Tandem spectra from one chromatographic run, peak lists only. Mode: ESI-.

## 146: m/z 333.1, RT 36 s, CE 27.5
153.0 = 100; 153.9 = 3; 171.0 = 1; 241.0 = 61; 242.0 = 4

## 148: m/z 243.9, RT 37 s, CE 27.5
96.9 = 100; 114.9 = 1; 128.1 = 1; 146.0 = 36; 168.1 = 4; 180.4 = 6; 181.8 = 93; 196.9 = 1;
198.2 = 8; 198.9 = 10; 199.7 = 56

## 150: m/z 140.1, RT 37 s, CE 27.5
78.8 = 100; 139.9 = 41

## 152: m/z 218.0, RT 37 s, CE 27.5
168.0 = 100

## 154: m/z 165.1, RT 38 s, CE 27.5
57.0 = 2; 74.9 = 9; 84.9 = 3; 98.9 = 2; 111.0 = 1; 123.9 = 5; 129.0 = 36; 146.1 = 5;
146.9 = 100; 164.9 = 9

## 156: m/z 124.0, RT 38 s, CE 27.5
124.0 = 100

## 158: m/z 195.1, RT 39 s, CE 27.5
74.9 = 3; 87.0 = 2; 99.1 = 5; 128.9 = 100; 150.0 = 1; 158.9 = 16; 177.0 = 34

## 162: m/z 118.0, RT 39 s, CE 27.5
73.0 = 1; 74.0 = 5; 89.0 = 1; 98.1 = 1; 118.0 = 100

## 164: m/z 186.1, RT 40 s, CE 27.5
91.0 = 16; 92.1 = 21; 93.0 = 16; 116.0 = 14; 121.9 = 10; 123.0 = 19; 124.0 = 28; 145.9 = 17;
146.9 = 40; 148.0 = 40; 155.1 = 10; 165.9 = 49; 167.0 = 100; 168.1 = 41

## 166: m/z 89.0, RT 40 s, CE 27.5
58.9 = 10; 71.0 = 14; 88.9 = 100

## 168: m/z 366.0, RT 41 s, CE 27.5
161.0 = 8; 178.9 = 100; 183.9 = 5; 185.0 = 35; 186.0 = 24; 214.0 = 7; 246.1 = 4; 271.0 = 4;
275.0 = 6; 276.0 = 12; 281.0 = 6; 305.0 = 5; 306.1 = 7; 320.9 = 5

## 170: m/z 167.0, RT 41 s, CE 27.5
97.0 = 1; 100.0 = 1; 123.1 = 2; 124.0 = 32; 124.9 = 1; 167.0 = 100

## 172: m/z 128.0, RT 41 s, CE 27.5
128.1 = 100

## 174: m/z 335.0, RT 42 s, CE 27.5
167.0 = 100

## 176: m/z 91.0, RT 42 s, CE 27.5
59.0 = 3; 71.0 = 4; 89.0 = 3; 90.9 = 100

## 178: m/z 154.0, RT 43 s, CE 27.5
93.0 = 1; 109.0 = 1; 110.1 = 1; 136.0 = 10; 137.0 = 11; 153.9 = 100

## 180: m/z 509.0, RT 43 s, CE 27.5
167.0 = 100

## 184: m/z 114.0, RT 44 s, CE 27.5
114.2 = 100

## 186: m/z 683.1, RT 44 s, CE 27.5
221.1 = 6; 250.9 = 1; 280.9 = 2; 305.1 = 1; 323.2 = 4; 340.9 = 100; 341.5 = 1; 502.9 = 8;
521.0 = 2; 592.9 = 4; 604.8 = 3; 622.9 = 12

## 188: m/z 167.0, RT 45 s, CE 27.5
81.1 = 1; 96.1 = 1; 96.9 = 1; 101.9 = 2; 107.0 = 7; 123.0 = 1; 123.9 = 42; 125.0 = 2;
149.0 = 1; 167.0 = 100

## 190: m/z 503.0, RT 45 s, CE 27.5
154.1 = 1; 160.9 = 6; 179.0 = 13; 221.0 = 21; 262.8 = 18; 280.4 = 8; 281.1 = 24; 328.0 = 1;
340.9 = 13; 401.1 = 2; 425.0 = 100; 442.9 = 5; 466.9 = 4; 485.0 = 67

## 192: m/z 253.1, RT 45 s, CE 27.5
86.9 = 5; 89.0 = 29; 91.0 = 11; 97.0 = 1; 101.0 = 36; 113.0 = 30; 119.0 = 36; 124.9 = 4;
130.9 = 12; 143.1 = 36; 148.9 = 7; 150.9 = 13; 160.9 = 57; 178.9 = 100

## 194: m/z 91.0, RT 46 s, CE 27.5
58.9 = 4; 71.0 = 6; 89.0 = 4; 90.9 = 100

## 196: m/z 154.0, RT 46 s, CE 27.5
93.1 = 1; 108.1 = 1; 109.0 = 2; 110.0 = 2; 117.9 = 1; 136.0 = 24; 137.0 = 22; 154.0 = 100

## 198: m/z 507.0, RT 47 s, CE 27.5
253.2 = 100

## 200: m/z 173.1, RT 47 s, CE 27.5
113.1 = 2; 129.0 = 2; 130.9 = 100; 154.9 = 6; 156.0 = 4; 173.1 = 23

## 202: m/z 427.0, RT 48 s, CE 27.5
131.0 = 5; 173.0 = 100

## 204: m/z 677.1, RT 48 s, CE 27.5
221.1 = 4; 250.5 = 1; 262.9 = 1; 281.1 = 4; 323.1 = 5; 340.9 = 58; 383.1 = 4; 424.9 = 21;
442.9 = 2; 484.9 = 5; 502.4 = 9; 503.0 = 100

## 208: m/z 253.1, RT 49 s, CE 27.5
87.0 = 7; 89.0 = 22; 91.0 = 17; 101.0 = 50; 113.0 = 27; 118.9 = 24; 131.0 = 13; 143.0 = 42;
149.0 = 4; 150.9 = 22; 160.9 = 79; 179.0 = 100; 208.1 = 5; 235.0 = 3

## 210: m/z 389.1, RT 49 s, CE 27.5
122.0 = 3; 164.9 = 50; 166.0 = 1; 285.1 = 36; 328.0 = 18; 328.9 = 2; 344.9 = 2; 372.1 = 100

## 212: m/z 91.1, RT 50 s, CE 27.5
59.0 = 5; 71.0 = 7; 89.0 = 4; 90.9 = 100

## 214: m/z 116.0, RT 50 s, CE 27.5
116.0 = 100

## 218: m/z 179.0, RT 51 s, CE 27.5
135.9 = 34; 137.0 = 2; 143.0 = 1; 161.1 = 2; 179.0 = 100

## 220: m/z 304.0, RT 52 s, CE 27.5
149.0 = 3; 177.9 = 2; 180.1 = 2; 222.0 = 4; 224.0 = 100; 225.0 = 7; 260.0 = 3

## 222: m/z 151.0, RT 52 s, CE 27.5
108.0 = 3; 151.1 = 100

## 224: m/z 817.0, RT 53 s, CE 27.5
323.1 = 6; 340.9 = 14; 424.4 = 2; 425.1 = 2; 443.0 = 1; 503.1 = 40; 545.2 = 10; 587.0 = 11;
604.4 = 3; 605.0 = 19; 665.0 = 100

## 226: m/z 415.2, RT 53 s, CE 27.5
125.0 = 3; 131.0 = 5; 142.9 = 20; 149.0 = 4; 161.0 = 20; 179.0 = 100; 221.1 = 17; 235.1 = 14;
253.0 = 33; 262.0 = 28; 262.9 = 9; 281.0 = 8; 323.1 = 6; 340.9 = 6

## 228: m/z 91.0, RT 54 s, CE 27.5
58.9 = 7; 71.0 = 9; 88.9 = 4; 90.9 = 100

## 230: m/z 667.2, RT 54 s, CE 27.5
323.1 = 11; 324.1 = 11; 341.0 = 56; 341.9 = 44; 424.8 = 11; 425.8 = 17; 503.1 = 54; 504.1 = 100;
505.0 = 11; 546.1 = 16; 588.1 = 29; 605.1 = 11; 605.9 = 40; 648.0 = 21

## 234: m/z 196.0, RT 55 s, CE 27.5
72.0 = 2; 109.1 = 2; 124.1 = 1; 129.0 = 2; 134.1 = 8; 135.0 = 34; 152.0 = 52; 178.9 = 100;
196.0 = 1

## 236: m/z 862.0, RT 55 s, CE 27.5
323.2 = 4; 341.0 = 11; 383.1 = 2; 424.9 = 5; 443.0 = 3; 503.0 = 35; 545.2 = 8; 587.1 = 11;
604.9 = 16; 647.1 = 5; 665.0 = 100

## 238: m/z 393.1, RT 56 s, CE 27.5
179.1 = 1; 195.9 = 100

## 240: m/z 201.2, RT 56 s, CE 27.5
114.0 = 2; 156.0 = 100; 157.1 = 2

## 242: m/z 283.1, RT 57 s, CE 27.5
151.1 = 100; 152.1 = 2

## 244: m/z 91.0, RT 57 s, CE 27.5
58.9 = 6; 71.0 = 9; 89.0 = 5; 90.9 = 100

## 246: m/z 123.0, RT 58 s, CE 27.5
95.0 = 1; 122.9 = 100

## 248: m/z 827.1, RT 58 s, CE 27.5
323.1 = 85; 340.9 = 15; 424.8 = 5; 443.0 = 4; 502.4 = 5; 503.0 = 50; 545.2 = 24; 587.0 = 38;
604.9 = 23; 665.0 = 100; 707.2 = 25; 749.2 = 39; 767.0 = 21; 809.1 = 6

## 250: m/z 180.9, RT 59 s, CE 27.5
122.0 = 6; 136.9 = 6; 138.0 = 76; 139.0 = 4; 180.9 = 100

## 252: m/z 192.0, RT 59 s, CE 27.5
148.0 = 100

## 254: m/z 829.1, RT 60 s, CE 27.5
323.1 = 18; 340.9 = 18; 503.0 = 50; 504.1 = 20; 545.2 = 13; 546.3 = 9; 587.0 = 20; 588.0 = 10;
605.0 = 22; 606.0 = 10; 665.0 = 100; 666.0 = 46; 749.0 = 12; 766.9 = 10

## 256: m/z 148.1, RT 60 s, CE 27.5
104.0 = 1; 106.1 = 1; 118.9 = 6; 119.9 = 5; 130.0 = 1; 146.1 = 1; 148.0 = 100

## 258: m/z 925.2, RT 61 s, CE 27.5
340.8 = 48; 383.3 = 23; 442.8 = 26; 502.4 = 17; 503.1 = 90; 504.1 = 14; 545.2 = 51; 587.0 = 32;
665.0 = 76; 707.2 = 100; 708.3 = 17; 749.1 = 47; 827.0 = 40; 907.2 = 40

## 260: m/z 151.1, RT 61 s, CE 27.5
50.1 = 14; 100.0 = 17; 123.0 = 1; 135.9 = 1; 150.9 = 100

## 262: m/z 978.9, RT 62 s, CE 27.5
323.1 = 10; 587.2 = 2; 604.9 = 9; 665.1 = 29; 749.3 = 7; 750.2 = 6; 767.0 = 20; 827.0 = 100;
849.4 = 1

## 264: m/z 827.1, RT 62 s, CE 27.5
323.1 = 4; 341.0 = 11; 383.1 = 6; 442.7 = 10; 485.1 = 6; 503.1 = 56; 545.2 = 4; 587.0 = 16;
605.0 = 3; 665.1 = 100; 707.3 = 11; 749.0 = 32; 766.4 = 2; 767.1 = 21

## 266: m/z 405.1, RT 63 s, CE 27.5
151.0 = 100; 272.9 = 6; 282.3 = 3; 283.0 = 8

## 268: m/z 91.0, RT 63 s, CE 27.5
59.0 = 7; 71.0 = 9; 89.0 = 3; 91.0 = 100

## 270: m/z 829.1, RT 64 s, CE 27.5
323.1 = 29; 340.9 = 7; 442.9 = 9; 503.0 = 46; 504.1 = 16; 587.0 = 21; 588.1 = 9; 604.8 = 10;
665.0 = 100; 666.0 = 55; 749.2 = 20; 750.2 = 11; 767.0 = 15; 768.1 = 8

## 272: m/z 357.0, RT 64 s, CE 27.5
275.0 = 1; 277.0 = 100; 278.1 = 14

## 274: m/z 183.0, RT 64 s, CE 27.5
164.9 = 100

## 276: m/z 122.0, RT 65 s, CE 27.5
78.0 = 9; 122.0 = 100

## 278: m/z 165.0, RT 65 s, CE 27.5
109.0 = 1; 121.0 = 2; 137.0 = 76; 138.1 = 4; 149.1 = 3; 164.9 = 100

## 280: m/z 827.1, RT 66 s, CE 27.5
340.9 = 20; 424.9 = 4; 442.8 = 6; 485.3 = 5; 503.0 = 63; 545.3 = 17; 586.6 = 6; 587.2 = 12;
604.5 = 5; 605.1 = 17; 665.1 = 100; 707.3 = 19; 749.0 = 32; 766.9 = 25

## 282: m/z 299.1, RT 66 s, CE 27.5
166.9 = 100; 168.0 = 5; 188.1 = 2; 237.1 = 1

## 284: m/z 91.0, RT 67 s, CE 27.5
59.0 = 8; 71.0 = 10; 89.0 = 4; 90.9 = 100

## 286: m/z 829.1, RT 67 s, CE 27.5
341.0 = 12; 442.7 = 9; 503.0 = 58; 504.1 = 33; 587.0 = 11; 587.9 = 7; 604.9 = 8; 665.1 = 100;
666.1 = 68; 708.3 = 7; 749.1 = 21; 750.1 = 21; 767.0 = 19; 768.0 = 17

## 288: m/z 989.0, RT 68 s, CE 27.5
323.2 = 27; 502.9 = 10; 545.2 = 3; 586.9 = 10; 604.9 = 6; 665.0 = 46; 707.4 = 14; 749.1 = 14;
767.2 = 9; 827.1 = 100; 869.3 = 6; 911.1 = 7; 929.1 = 5; 971.3 = 2

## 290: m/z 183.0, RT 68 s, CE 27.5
139.0 = 1; 165.0 = 100

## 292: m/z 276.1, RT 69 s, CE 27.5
101.0 = 45; 114.0 = 35; 143.0 = 4; 144.9 = 1; 156.0 = 7; 160.9 = 74; 186.0 = 100; 214.1 = 2;
216.0 = 9; 231.1 = 2; 232.4 = 1; 240.0 = 1; 258.0 = 11

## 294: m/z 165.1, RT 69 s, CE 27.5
121.0 = 5; 122.5 = 1; 136.9 = 86; 137.9 = 4; 146.9 = 1; 148.9 = 6; 149.9 = 1; 164.9 = 100

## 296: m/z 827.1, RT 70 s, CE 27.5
340.9 = 12; 383.2 = 16; 442.8 = 16; 485.2 = 68; 503.1 = 60; 545.2 = 38; 587.1 = 18; 605.0 = 26;
665.1 = 97; 707.4 = 12; 749.1 = 100; 767.0 = 15; 791.1 = 4; 809.1 = 39

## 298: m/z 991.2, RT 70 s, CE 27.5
485.2 = 53; 486.2 = 43; 605.0 = 12; 606.1 = 14; 665.2 = 40; 666.1 = 46; 749.3 = 11; 750.1 = 17;
768.0 = 8; 827.2 = 35; 828.1 = 100; 870.4 = 12; 912.2 = 34; 930.1 = 14

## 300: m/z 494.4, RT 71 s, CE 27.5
160.1 = 12; 160.9 = 100; 213.9 = 9; 221.1 = 7; 312.6 = 7; 413.0 = 18; 434.4 = 27; 449.3 = 13;
455.0 = 66; 464.1 = 64; 470.3 = 9; 476.2 = 17; 485.3 = 19; 486.4 = 8

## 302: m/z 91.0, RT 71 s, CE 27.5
59.1 = 6; 71.0 = 7; 89.0 = 4; 90.9 = 100

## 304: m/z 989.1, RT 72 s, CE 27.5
383.1 = 6; 485.1 = 42; 503.0 = 17; 545.3 = 8; 604.9 = 24; 647.2 = 5; 665.1 = 96; 707.2 = 8;
749.0 = 28; 766.9 = 13; 827.1 = 100; 869.3 = 10; 911.2 = 26; 929.0 = 12

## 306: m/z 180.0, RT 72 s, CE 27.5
72.0 = 2; 93.0 = 11; 119.0 = 11; 136.1 = 11; 162.9 = 100; 164.0 = 2; 180.1 = 20

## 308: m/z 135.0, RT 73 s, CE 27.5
90.9 = 3; 92.0 = 2; 135.0 = 100

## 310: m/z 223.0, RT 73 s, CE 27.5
205.1 = 33; 206.0 = 100

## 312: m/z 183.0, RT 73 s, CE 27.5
139.0 = 2; 165.0 = 100

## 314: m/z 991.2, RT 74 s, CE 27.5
485.1 = 33; 486.1 = 30; 605.0 = 11; 606.0 = 16; 665.0 = 49; 666.1 = 79; 749.3 = 13; 750.1 = 26;
768.0 = 12; 827.2 = 36; 828.1 = 100; 870.3 = 12; 912.1 = 45; 930.1 = 20

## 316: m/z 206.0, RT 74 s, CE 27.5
108.0 = 8; 144.0 = 2; 160.0 = 2; 161.9 = 100; 177.1 = 2; 188.0 = 65

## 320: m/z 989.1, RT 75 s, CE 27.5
383.1 = 9; 485.2 = 81; 503.1 = 5; 545.3 = 3; 604.4 = 3; 605.1 = 23; 665.0 = 73; 707.2 = 11;
749.1 = 27; 767.0 = 8; 827.0 = 100; 869.2 = 7; 911.1 = 25; 929.0 = 8

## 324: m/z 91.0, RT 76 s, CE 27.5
59.0 = 7; 71.0 = 9; 88.9 = 5; 90.9 = 100

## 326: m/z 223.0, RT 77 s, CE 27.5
205.2 = 42; 206.0 = 100

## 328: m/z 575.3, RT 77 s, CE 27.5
294.3 = 6; 335.0 = 5; 344.1 = 8; 358.3 = 9; 494.2 = 78; 495.9 = 7; 515.4 = 71; 531.0 = 10;
536.1 = 100; 541.1 = 17; 545.1 = 86; 557.2 = 12; 558.1 = 6; 564.7 = 5

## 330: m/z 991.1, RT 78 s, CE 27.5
503.0 = 26; 545.2 = 14; 604.9 = 28; 606.0 = 14; 665.0 = 91; 666.0 = 71; 749.0 = 36; 750.1 = 30;
767.9 = 19; 827.1 = 100; 828.1 = 76; 911.3 = 32; 912.3 = 34; 972.1 = 18

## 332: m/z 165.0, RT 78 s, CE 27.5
93.1 = 2; 109.0 = 2; 121.0 = 11; 136.9 = 87; 138.0 = 4; 148.9 = 14; 150.0 = 1; 164.9 = 100

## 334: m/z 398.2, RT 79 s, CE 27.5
153.0 = 2; 162.0 = 1; 175.1 = 4; 176.1 = 2; 218.1 = 100; 219.0 = 13; 355.0 = 2

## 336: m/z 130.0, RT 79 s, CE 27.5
130.1 = 100

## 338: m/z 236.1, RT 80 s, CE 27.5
191.9 = 100; 193.1 = 1

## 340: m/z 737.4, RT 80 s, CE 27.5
485.2 = 3; 545.0 = 9; 575.0 = 13; 596.3 = 16; 617.3 = 12; 626.2 = 23; 656.1 = 100; 656.8 = 9;
657.5 = 3; 664.8 = 3; 677.2 = 86; 678.1 = 3; 698.2 = 71; 707.2 = 83

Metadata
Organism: Rattus norvegicus
MS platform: Thermo Q Exactive Orbitrap
This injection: method: negative mode, reversed phase C18-PFP; material: brain tissue; chromatography: Reversed phase; ACE Excel 2 C18-PFP (100 x 2.1mm, 2um)
Project: Cocaine administration and withdrawal
Accession: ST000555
